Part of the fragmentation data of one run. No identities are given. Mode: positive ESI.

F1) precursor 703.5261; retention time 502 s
Dominant: [184.075 / 577.519 / 578.523]
Minor: [561.418 / 575.503 / 579.525 / 576.506 / 265.254 / 339.292 / 239.240 / 313.278 / 183.045 / 95.089 / 135.121 / 185.079]
Trace: [365.112 / 266.257 / 651.651]

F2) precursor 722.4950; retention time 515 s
Dominant: [184.074]
Major: [690.471 / 577.519 / 148.999]
Minor: [551.506 / 599.502 / 691.468 / 185.076]
Trace: [552.509 / 578.532 / 365.104 / 600.501 / 469.272 / 597.486 / 313.274 / 239.238 / 265.252]

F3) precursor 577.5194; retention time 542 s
Dominant: [577.521]
Minor: [135.119 / 109.103 / 149.132 / 265.253 / 95.089 / 239.239 / 123.118 / 121.103 / 575.504 / 247.244 / 111.120 / 184.074 / 81.073 / 155.011]

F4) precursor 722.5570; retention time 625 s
Dominant: [722.554 / 148.999]
Major: [599.503 / 577.520]
Minor: [578.525 / 600.506 / 585.489 / 469.269 / 597.490]
Trace: [443.255 / 579.527 / 461.266 / 586.489 / 617.507 / 239.239 / 601.517 / 167.010 / 121.102]

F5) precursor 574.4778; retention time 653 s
Dominant: [109.104 / 135.117 / 95.089 / 247.238 / 265.254 / 81.072 / 147.119 / 149.137 / 121.102]
Major: [211.150 / 571.043 / 137.132 / 83.088 / 239.237 / 107.087 / 571.395 / 185.137 / 572.056]

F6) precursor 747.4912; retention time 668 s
Dominant: [747.490 / 148.999]
Major: [625.519 / 745.474 / 603.535]
Minor: [469.269 / 170.979 / 301.213 / 467.255 / 491.251 / 623.500 / 626.519 / 604.534 / 624.506 / 443.256 / 601.520 / 465.228]
Trace: [327.229]

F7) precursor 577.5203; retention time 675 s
Dominant: [577.519]
Minor: [575.499 / 239.236 / 265.253]

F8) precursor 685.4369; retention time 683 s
Dominant: [685.436]
Minor: [629.375]
Trace: [630.374 / 423.211]

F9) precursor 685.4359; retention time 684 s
Dominant: [685.437]
Minor: [629.375]
Trace: [630.376 / 423.204 / 573.308 / 631.380 / 117.963]

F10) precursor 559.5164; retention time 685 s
Dominant: [559.520]
Trace: [559.432]

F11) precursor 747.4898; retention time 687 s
Dominant: [747.490]
Major: [148.999 / 745.475]
Minor: [625.517 / 603.535 / 301.211 / 469.272 / 467.255 / 327.228 / 491.253 / 170.980 / 465.236 / 623.497]
Trace: [443.254 / 626.520 / 489.238 / 601.512 / 604.541]

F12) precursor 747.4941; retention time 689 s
Dominant: [747.491]
Major: [745.477 / 148.999 / 625.518]
Minor: [301.213 / 603.535 / 491.252 / 467.254 / 469.272 / 170.981 / 623.493 / 626.524 / 443.255 / 327.230 / 465.235]
Trace: [601.522 / 489.231 / 604.540]

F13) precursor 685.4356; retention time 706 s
Dominant: [685.436]

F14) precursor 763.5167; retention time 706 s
Dominant: [101.073 / 164.010]
Major: [621.485 / 599.507 / 719.464]
Minor: [184.075 / 622.488 / 120.967 / 763.511 / 600.507 / 720.467 / 102.075 / 760.494 / 439.224 / 577.520]
Trace: [145.999 / 760.192 / 721.472]

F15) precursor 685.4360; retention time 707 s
Dominant: [685.436]

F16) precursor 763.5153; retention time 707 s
Dominant: [101.073]
Major: [164.009 / 621.488 / 599.505]
Minor: [719.461 / 120.967 / 622.491 / 600.506 / 763.507 / 720.461 / 760.509 / 184.076 / 102.076]
Trace: [439.217 / 577.523 / 623.488 / 145.998 / 761.463]

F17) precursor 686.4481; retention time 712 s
Dominant: [686.450]
Minor: [684.437 / 615.490]
Trace: [670.788 / 683.445]

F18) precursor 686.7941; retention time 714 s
Dominant: [686.800]
Minor: [615.492 / 683.453 / 670.785 / 616.500 / 627.508]

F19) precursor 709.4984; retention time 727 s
Dominant: [641.513]
Major: [642.515]
Minor: [706.479 / 706.142 / 643.519 / 705.799 / 573.492 / 706.824]
Trace: [337.281 / 707.168 / 707.454 / 90.980 / 705.457]

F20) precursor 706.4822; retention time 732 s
Dominant: [706.482]
Minor: [641.516 / 577.521 / 703.595 / 578.516 / 704.527 / 642.512]
Trace: [365.106]

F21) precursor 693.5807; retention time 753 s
Dominant: [693.579]
Major: [465.372]
Minor: [466.371]
Trace: [575.504 / 148.997 / 597.485 / 690.598]

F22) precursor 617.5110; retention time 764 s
Dominant: [617.512]
Minor: [558.021 / 540.002 / 477.991 / 455.994 / 615.580 / 339.293]

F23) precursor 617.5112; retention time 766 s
Dominant: [617.514]
Major: [540.005 / 477.993]
Minor: [615.584 / 339.287]

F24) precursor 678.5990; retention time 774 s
Dominant: [678.601]
Trace: [676.796]

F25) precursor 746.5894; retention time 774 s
Dominant: [678.601]
Major: [679.608]
Minor: [149.000 / 680.609 / 744.839]
Trace: [603.536 / 700.590 / 469.267 / 465.240 / 625.518 / 681.612 / 467.253 / 301.213 / 491.252]

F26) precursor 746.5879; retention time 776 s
Dominant: [678.601 / 679.606]
Minor: [744.844 / 148.999 / 680.609]
Trace: [625.518 / 700.584 / 491.250 / 469.274 / 301.212 / 603.537 / 467.257 / 681.609 / 170.981 / 465.240]

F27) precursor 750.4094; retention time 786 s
Dominant: [709.380]
Major: [710.384 / 711.380 / 148.999 / 747.491]
Minor: [712.382 / 748.493 / 625.520 / 603.536 / 626.521]
Trace: [467.257 / 713.390 / 604.538 / 184.074 / 623.492 / 491.248 / 327.227]

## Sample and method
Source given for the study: food metagenome
Acquired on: maXis
Sample: material: flesh of satsuma mandarin, conventionally grown, whole foods la jolla; method: dilution 1x
Study: GFOP - subsets - Qemistree
Keywords: food, global foodomics
